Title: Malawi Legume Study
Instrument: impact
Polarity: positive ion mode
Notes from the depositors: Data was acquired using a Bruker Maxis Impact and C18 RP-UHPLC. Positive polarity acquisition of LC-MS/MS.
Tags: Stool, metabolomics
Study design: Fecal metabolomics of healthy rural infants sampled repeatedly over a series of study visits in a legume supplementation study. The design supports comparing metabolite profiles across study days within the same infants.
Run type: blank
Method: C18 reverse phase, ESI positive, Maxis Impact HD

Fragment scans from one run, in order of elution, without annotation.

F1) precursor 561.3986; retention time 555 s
561.3959;100|559.4172;42|282.2790;42|559.5186;40|310.3108;25|226.9502;18|
558.4929;15|298.3521;11|558.4514;10|281.2929;9|283.2881;8|296.9178;8|
158.9609;8|191.1818;7|230.9041;7|327.3239;7|557.5472;7|204.1830;7|
240.9919;7|518.9823;6|136.1019;6|238.1818;6|117.0893;6|90.9502;6|
457.2905;6|263.1593;5|461.3319;5|131.1105;5

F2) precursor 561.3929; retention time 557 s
561.4000;100|559.5209;91|559.3798;40|282.2789;32|310.3123;22|226.9446;16|
559.3306;13|309.3289;11|475.0446;9|158.9681;9|105.0063;9|331.2267;8|
277.1764;8|279.1701;8|207.2089;8|190.8996;8|312.3255;8|182.0633;7|
426.9176;7|149.1310;7|255.2192;7|410.7971;7|459.2907;7|497.4019;7|
501.4513;7|513.3412;7|123.1168;6|225.8874;6

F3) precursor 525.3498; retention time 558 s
522.5964;100|523.6003;58|525.3528;9|298.3459;5|270.3107;3|273.1891;2|
299.3473;2|509.4155;1|268.2964;1|190.9026;1|320.8581;1

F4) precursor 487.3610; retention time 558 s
487.3617;100|485.3368;9|188.1138;6|150.9304;5|275.2789;5|437.4265;5|
347.0989;5|190.8996;4|267.0424;4|485.3871;4|81.0334;4|227.9611;4|
252.8835;4|341.2028;4|483.3251;4|484.3141;4|197.1180;4|284.8209;4|
352.8179;4|417.2334;4|484.4812;4|263.8718;3|372.8272;3|80.9489;3|
273.0022;3|348.8762;3|444.4539;3|216.9233;3

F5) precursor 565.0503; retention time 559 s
565.0498;100|282.2776;84|563.3647;49|310.3085;46|562.3272;35|299.3010;23|
90.9777;19|283.2819;17|517.9673;17|158.9631;17|562.3905;16|311.3056;16|
327.3391;15|563.4866;15|328.3487;14|226.9524;12|81.0290;11|286.9665;11|
199.1712;10|285.2420;10|298.3502;10|559.7644;10|157.1243;10|284.2866;10|
463.9702;10|549.4833;10|561.4924;10|562.6523;9

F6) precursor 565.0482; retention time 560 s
565.0508;100|282.2778;28|562.4043;23|310.3113;21|563.3367;18|281.2940;13|
563.3843;12|327.3394;11|562.3538;11|226.9472;9|563.4244;9|299.3017;8|
562.4695;8|261.1754;8|399.1806;8|81.0321;7|206.1420;7|235.1657;7|
562.5398;6|283.2855;6|190.9212;6|298.3414;6|85.0902;5|157.1242;5|
309.3286;5|419.0410;5|442.2483;5|430.9362;5

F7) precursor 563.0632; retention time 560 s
561.3951;100|282.2776;92|310.3071;55|561.3227;45|560.5186;39|281.2924;27|
226.9500;24|560.4326;21|311.3107;19|206.1380;18|559.3931;15|559.5095;15|
283.9205;15|560.3752;14|189.0954;14|157.1261;13|241.8232;13|299.3065;12|
158.9600;11|395.3790;11|411.2726;11|561.5209;11|309.3276;11|311.1692;11|
444.2294;10|525.8465;10|393.2194;10|260.8503;10

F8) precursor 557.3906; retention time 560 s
554.8728;100|554.3702;99|555.3682;28|273.1815;24|235.1668;19|553.6405;17|
87.0467;16|175.1406;15|554.6484;15|342.7836;15|117.0928;13|555.2993;11|
158.9646;11|99.0810;11|501.3008;10|554.5270;10|222.1331;10|371.2270;10|
415.4009;10|111.1169;9|235.0334;9|549.1403;9|400.2655;9|554.2754;8|
83.0871;8|97.0644;8|169.1906;8|293.1969;8

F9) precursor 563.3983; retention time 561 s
561.3913;100|310.3106;59|561.3296;54|560.5134;45|282.2782;41|309.3376;24|
99.0800;23|299.3036;23|561.5280;21|281.2971;20|158.9620;17|226.9478;17|
561.4933;14|439.0355;14|293.2075;13|259.0967;13|280.8658;13|162.9987;12|
311.3132;12|561.4452;11|493.1462;10

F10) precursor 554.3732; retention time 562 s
551.6323;100|552.6364;28|550.6296;10|298.3468;4|299.3498;4|554.3729;3

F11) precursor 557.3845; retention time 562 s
554.3769;100|554.8776;79|555.3738;16|554.6315;14|81.0327;12|555.0298;12|
489.3411;11|501.3326;10|299.3065;9|314.2673;9|554.4666;9|554.6702;8|
183.2162;8|555.5190;8|213.0194;7|554.5669;7|525.8464;7|90.9779;7|
542.4895;7|269.0204;7|83.0854;6|216.9208;6|554.5399;6|101.0979;6|
157.1259;6|201.0843;6|501.4629;6|553.6412;6

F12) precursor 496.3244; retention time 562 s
494.5641;100|475.3985;32|226.9521;30|158.9628;25|493.5603;17|155.0204;13|
185.8999;12|134.0910;12|283.1777;11|284.2883;11|226.1288;10|292.1552;10|
427.2291;10|203.1161;10|239.0909;10|326.8775;10|353.1700;10|476.3986;10|
493.3398;10|155.0035;9|481.3679;9|265.1740;9|276.9011;9|360.8568;9|
493.5068;9|494.3839;9|265.2243;8|360.2237;8

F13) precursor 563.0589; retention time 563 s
561.3948;100|560.5236;47|561.3168;44|282.2766;33|226.9554;28|559.5160;23|
310.3102;23|362.9256;17|90.9735;16|561.1407;15|561.5181;15|235.1619;14|
309.3287;14|561.4875;14|430.9087;13|242.1587;12|560.3859;12|559.8737;12|
559.3937;11|81.0318;11|157.1223;10|158.9627;10|327.3336;10|117.0919;9|
238.1538;9|264.1926;9

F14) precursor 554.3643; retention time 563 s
551.6324;100|552.6348;27|550.6294;12|298.3456;6|299.3492;6|554.3699;5

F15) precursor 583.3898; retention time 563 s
583.3946;100|580.6638;16|581.2806;9|581.6682;9|579.6621;8|184.8882;7|
87.0417;7|558.0195;7|581.4395;7|265.2479;6|447.3046;6|283.2581;5|
103.0479;5|193.1247;5|299.1388;5|177.0090;5|200.1434;5|298.3411;5|
157.1249;4|116.0770;4|237.0910;4|331.9199;4|190.9009;4|328.2014;4|
580.5426;4|89.0601;4|521.0289;4|523.4214;4

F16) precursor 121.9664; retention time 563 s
121.9661;100|122.0959;25

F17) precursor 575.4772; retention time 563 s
575.4734;100|573.5040;17|326.3712;15|333.2504;13|573.4210;11|216.9159;9|
573.3908;7|573.8914;7|555.5270;6|117.0919;6|572.0411;6|357.1968;6|
337.0780;5|529.4966;5|175.1167;5|204.0289;5|572.6684;5|217.0190;5|
241.1093;5|249.2099;5|307.2710;5|573.2565;5|338.1048;4|153.0527;4|
202.0995;4|298.3547;4|490.4371;4|572.5380;4

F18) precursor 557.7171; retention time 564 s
554.3748;100|554.8734;83|555.3762;31|115.0805;22|555.4310;17|235.1649;16|
554.6044;14|352.7975;12|99.0801;10|555.8741;10|369.0065;10|525.3411;9|
300.3622;9|314.2758;8|101.0718;8|137.1364;8|186.1201;8|215.1660;8|
226.9559;8|356.0813;8|470.5630;8|81.0313;7|203.1241;7|238.2245;7|
266.2818;7|287.1495;7|457.2861;7|308.2551;7

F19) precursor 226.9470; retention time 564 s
90.9768;100|158.9646;36|108.9899;13|91.9734;9|188.0879;9|158.9371;8|
163.9641;8|211.1190;6|184.9765;5|179.9537;5

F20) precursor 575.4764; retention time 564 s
575.4761;100|573.4985;14|333.2572;9|573.3734;8|326.3802;6|334.2524;5|
532.9929;4|573.3325;4|296.3368;4|368.9941;4|573.8972;3|257.0093;3|
509.5957;3|109.1029;3|215.1394;3|233.0350;3|321.1609;3|81.0314;3|
184.8885;3|186.1242;3|117.0878;3|231.0588;3|153.1633;2|204.1527;2|
439.1600;2|213.9792;2|282.2477;2|392.1327;2

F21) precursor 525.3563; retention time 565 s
522.5967;100|523.5999;44|270.3164;7|298.3448;4|522.4828;2|509.4132;1|
271.3155;1|522.5073;1|523.5208;1|190.9052;1|522.2035;1|522.3095;1|
523.2887;1

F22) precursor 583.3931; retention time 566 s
583.3942;100|579.6675;16|580.6573;8|580.5009;8|580.6894;8|263.9605;7|
399.9344;7|581.4606;7|117.0954;7|195.9630;6|265.2586;6|581.2935;6|
581.5559;6|169.1701;6|353.1860;5|87.9780;5|452.1080;5|487.0685;5|
454.4571;5|214.1626;5|310.9888;5|80.9332;5|235.9674;5|394.3956;4|
87.0445;4|125.1332;4|282.2885;4|544.3441;4

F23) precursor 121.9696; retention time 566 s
110.0232;100|107.0591;59

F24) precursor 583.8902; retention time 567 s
583.8965;100|582.3654;56|580.6675;33|226.9481;9|580.5748;8|581.4933;8|
554.3929;7|117.0918;7|579.6642;7|319.2017;7|254.0524;6|263.9534;6|
559.1140;6|245.0787;6|81.0316;6|301.0524;6|215.1438;6|206.1362;5|
252.8789;5|558.0089;5|569.4586;5|255.1525;5|264.9513;5|444.0330;5|
445.2263;5|235.1089;5|492.4825;5

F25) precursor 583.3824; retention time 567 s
580.6700;100|579.6739;49|581.5094;47|101.0956;24|157.1232;23|559.8914;23|
175.1308;22|515.3263;22|581.3275;18|324.3234;17|331.2156;17|326.0910;16|
132.9905;16|186.1250;16|195.9591;16|241.1004;15|568.6804;15|281.1146;15|
379.9214;15|216.9259;14|429.2857;14|580.4384;14|115.0748;14|243.9398;14|
326.3012;14|371.7461;14|400.0451;14|121.0916;13

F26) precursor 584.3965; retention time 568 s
584.3954;100|582.3744;28|582.8743;15|581.3523;13|186.1250;12|581.6694;9|
580.6783;9|195.9717;8|175.1316;8|581.4663;8|99.0890;7|581.2614;7|
350.8158;6|581.3195;6|353.2725;6|579.8552;6|567.4420;6|233.0318;6|
563.5449;6|581.5494;6

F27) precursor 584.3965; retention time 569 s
584.4001;100|582.3732;43|582.8743;34|206.1373;24|264.1849;19|81.0323;16|
576.7295;15|564.5525;14|321.2617;14|331.2258;13|235.1627;12|331.9405;12|
410.0251;12|358.2723;12|487.3222;12|450.2095;11|238.1947;10|273.1928;10|
326.3003;10|424.9230;10|581.4919;10|237.1979;9|565.3787;9|580.6624;9|
97.0613;9|294.2433;9|302.8266;9|582.6763;9

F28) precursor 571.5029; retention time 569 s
571.5047;100|133.0868;13|157.1232;10|295.8863;10|93.0705;9|213.2231;9|
90.0663;8|569.3583;8|113.1346;7|207.1437;7|569.4356;7|215.1528;7|
569.4634;7|439.1999;7|240.1139;6|171.0916;6|561.3793;6|213.1139;6|
437.1256;6|528.9357;6|391.0338;5|162.9919;5|553.4384;5|347.2988;5|
546.3571;5|232.9865;5|289.9464;5|409.3233;5

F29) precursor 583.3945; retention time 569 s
583.3929;100|580.6729;18|581.4157;12|357.2625;9|354.2290;7|581.6185;6|
505.3165;6|215.1027;5|253.1217;5|581.3741;5|553.7141;5|81.0314;5|
371.2459;5|579.6615;4|271.1469;4|352.8480;4|378.8169;4|99.0775;4|
581.2608;4|157.1221;4|235.1547;4|581.3251;4|80.9456;3

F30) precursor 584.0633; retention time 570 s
584.0663;100|582.3880;11|580.6702;8|273.1797;8|579.9677;7|581.5671;7|
81.0168;7|581.4597;6|81.0314;5|582.3334;5|294.2384;5|485.5037;4|
581.6724;4|489.2676;4|357.2735;4|400.1294;4|429.2865;4|582.2834;4|
131.0691;4|563.5494;4|266.2453;4|411.3759;4|186.1243;4|215.1411;4|
241.8252;4|450.9895;4

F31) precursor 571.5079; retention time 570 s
571.5040;100|568.4750;23|569.4508;20|569.5032;16|186.1233;12|200.9635;10|
337.1125;10|568.5490;10|173.9857;9|272.1758;8|411.2267;8|534.5208;8|
235.1622;7|255.9187;7|469.1269;7|508.1173;7|525.8574;7|527.0749;7|
91.0758;7|136.0905;7|289.2152;7|443.4560;7|157.1195;6|435.0797;6|
545.8778;6|89.0526;6|327.1487;6|359.0487;6

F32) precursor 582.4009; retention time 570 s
579.6592;100|578.6628;38|580.6691;30|579.4923;24|117.0908;15|177.1123;15|
215.1445;15|298.3455;14|579.5508;12|310.3244;12|99.0805;11|296.2584;10|
326.3743;10|175.1340;9|561.8992;9

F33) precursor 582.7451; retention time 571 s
579.6653;100|580.6664;30|117.0910;28|81.0313;24|580.6105;19|580.3429;14|
157.1249;13|282.2834;11|579.5584;11|226.9523;8|235.1614;8|186.1259;8|
568.4371;8|325.3677;8|579.4608;7|215.1613;7|99.0444;7|319.2270;7|
327.3826;7|345.2474;7|294.2436;6

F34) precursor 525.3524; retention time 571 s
522.5967;100|523.6011;47|525.3508;18|270.3143;5|298.3419;3|522.4509;2|
300.3518;1|523.4668;1|509.4034;1|487.1336;1|235.1711;1|355.0800;1|
389.2494;1

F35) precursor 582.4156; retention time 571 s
579.6582;100|580.6723;27|99.0803;26|578.6562;25|235.1621;17|579.5002;11|
579.5567;11|157.1193;10|282.2780;9|298.3528;9|177.1176;8|264.1861;7|
81.0324;7|215.1433;7|293.2032;7|580.4662;6|117.0901;6|519.2164;5|
579.2060;5|580.5381;5|538.3178;5|206.1461;5|535.5209;5|310.3156;5

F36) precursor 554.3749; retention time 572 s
551.6328;100|552.6376;25|550.6306;10|298.3473;6|554.3733;5|299.3505;5

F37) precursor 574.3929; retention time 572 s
574.3849;100|571.4879;70|572.4979;40|99.0799;37|264.1817;29|90.9805;25|
326.3844;24|177.0886;24|117.0904;23|157.1195;21|213.9154;20|360.8556;18|
572.4249;17|293.7030;16|218.9430;15|565.3536;15|568.2578;15|336.3513;15|
173.0777;14|571.0580;14|206.1392;13|451.0411;13|371.1534;13|409.2621;13|
503.3194;13|565.9102;13|419.3919;12|427.2146;12

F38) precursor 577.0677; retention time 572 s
575.4139;100|326.3818;31|310.3054;21|298.3425;20|99.0829;17|117.0866;17|
574.0508;14|575.5408;14|87.0446;12|574.4742;12|563.3775;11|299.3325;11|
462.9751;10|574.3829;10|574.8957;10|81.0310;10|206.1379;10|575.4691;10|
115.0783;9|429.2771;9|263.1031;9|391.7591;9|101.0697;8|380.1267;8|
244.1671;8|175.1329;8|215.1516;8|216.9227;8

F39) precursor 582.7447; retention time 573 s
579.6663;100|580.6640;25|117.0922;19|157.1223;13|206.1400;13|235.9640;11|
233.1714;10|572.8987;10|273.1805;9|184.8882;9|563.5573;9|570.3574;9|
580.5480;9|263.9599;8|357.2769;8|578.6686;8|81.0323;8|428.2763;8|
443.2324;8|573.3524;8|581.1367;8|99.0430;8|151.1275;8|282.2809;8|
524.9786;8|579.5356;8

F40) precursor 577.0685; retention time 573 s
575.4121;100|574.3887;33|206.1449;18|235.1593;17|575.4797;14|81.0324;12|
326.3730;11|157.1201;11|574.5045;11|507.3412;11|324.3609;10|293.7093;10|
575.3082;10|233.1753;9|118.0962;8|216.9108;8|322.2184;8|295.1906;7|
193.0823;7|220.8088;7|176.1060;7|117.0947;7|242.1633;6|298.3455;6|
261.1779;6|345.2326;6|215.1439;6|101.0973;5

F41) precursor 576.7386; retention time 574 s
574.8853;100|298.3468;96|326.3792;91|574.4930;82|175.1363;78|282.2750;72|
327.3740;72|574.3745;72|157.1251;66|99.0824;56|81.0291;55|117.0905;53|
293.2083;53|235.1662;52|573.4922;52|574.5320;48|490.2404;46|545.3687;45|
480.8364;43|206.1368;41|425.0034;41|526.8867;40|296.2509;38|542.0167;38|
574.1643;38|353.1759;37|352.2518;36|429.2898;36

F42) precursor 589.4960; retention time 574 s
587.5458;100|589.4892;66|226.9532;10|583.4105;9|90.9763;8|158.9641;8|
109.0751;7|283.2557;7|405.3477;6|184.9784;6|168.0355;5|340.4082;5|
587.4462;5|219.0562;5|129.9906;5|216.9194;5|419.9896;5|495.4211;5|
586.8165;5|152.1095;5|305.1954;5|420.8847;5|451.3602;5|459.4112;5|
496.8936;5|175.1267;4|267.9337;4|347.1072;4

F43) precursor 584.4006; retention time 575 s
584.3978;100|582.3850;13|582.8705;8|206.1384;4|158.1286;4|474.3141;4|
157.1217;4|177.1152;3|578.8939;3|117.0908;3|582.4963;3|226.9464;2|
503.0286;2|288.0527;2|102.1021;2|581.2753;2

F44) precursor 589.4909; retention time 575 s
587.5518;100|589.4927;94|587.4794;16|347.2668;13|587.4313;9|352.9076;8|
226.9505;8|420.9029;8|371.1193;6|585.0666;6|586.0755;6|90.9788;6|
173.0720;6|418.2623;6|284.1992;6|167.9372;6|265.9472;5|347.7177;5|
461.4403;5|586.0381;5|586.2636;5|117.0863;5|213.9856;5|586.4406;5|
233.1796;5|315.2138;5|474.3258;5|572.5742;5

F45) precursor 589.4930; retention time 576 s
589.4912;100|587.5485;76|347.2744;13|587.4568;13|226.9460;10|587.4267;10|
531.4737;9|483.0437;8|586.4277;7|352.8900;6|268.1483;6|554.3680;6|
530.3715;6|433.3054;5|479.8999;5|420.8752;5|281.2678;5|327.0818;5|
529.0441;5|250.0609;5|362.1996;5|400.2223;4|499.2704;4|126.1003;4|
386.9957;4|347.2401;4|363.1202;4|430.9177;4

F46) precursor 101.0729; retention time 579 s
101.0713;100|83.0874;10

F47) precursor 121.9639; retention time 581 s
121.9674;100|122.0954;20|122.0725;12|121.0840;8

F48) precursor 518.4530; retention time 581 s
518.4560;100|270.3113;49|516.3502;35|515.3500;35|298.3479;27|226.9548;21|
516.8391;18|516.3882;16|90.9789;15|515.3859;15|216.1043;13|516.4418;12|
181.1304;12|472.8579;10|125.0986;10|296.3309;10|276.2261;10|451.2200;10|
498.4333;10|514.8699;10|226.9217;9|507.2796;9|515.2465;9|452.9560;9|
298.8729;8|216.9191;8|301.2114;8|495.9939;8

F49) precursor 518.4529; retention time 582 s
518.4528;100|515.3658;29|516.3505;25|515.3320;12|226.9623;10|298.3547;10|
80.9499;10|516.3007;7|270.3172;6|216.9206;5|296.3264;5|87.9820;5|
461.3785;5|514.9938;5|515.2677;5|257.2733;4|226.9351;4|516.8282;4|
316.1704;4|383.8060;4|190.9088;4|209.1148;4|341.2115;4|381.0954;4|
224.1135;4|352.8712;4|220.9780;3|255.1049;3

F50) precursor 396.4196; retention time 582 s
396.4177;100|226.9527;70|158.9601;42|296.3004;20|90.9771;20|261.1169;12|
394.2169;11|191.0101;10|337.1096;10|394.0808;10|223.0992;9|246.0819;9|
349.0292;8|227.9523;8|340.3546;8|240.9691;7|381.2268;7|209.1581;7|
379.2731;7|354.9127;6|359.0472;6|263.1254;6|273.2239;6|294.2821;6|
245.9789;5

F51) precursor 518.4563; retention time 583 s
518.4543;100|298.3487;23|516.3474;22|515.3543;21|270.3163;12|515.3197;11|
226.9564;10|515.4106;10|216.9188;7|472.0542;7|516.4354;6|489.8445;5|
81.0938;5|215.1332;5|226.0710;5|516.8506;5|148.9597;4|515.7794;4|
516.4897;4|282.9364;4|137.0611;4|198.9137;4|449.0138;4|123.0421;4|
189.0298;4|323.9048;4|461.2534;4|431.2402;4
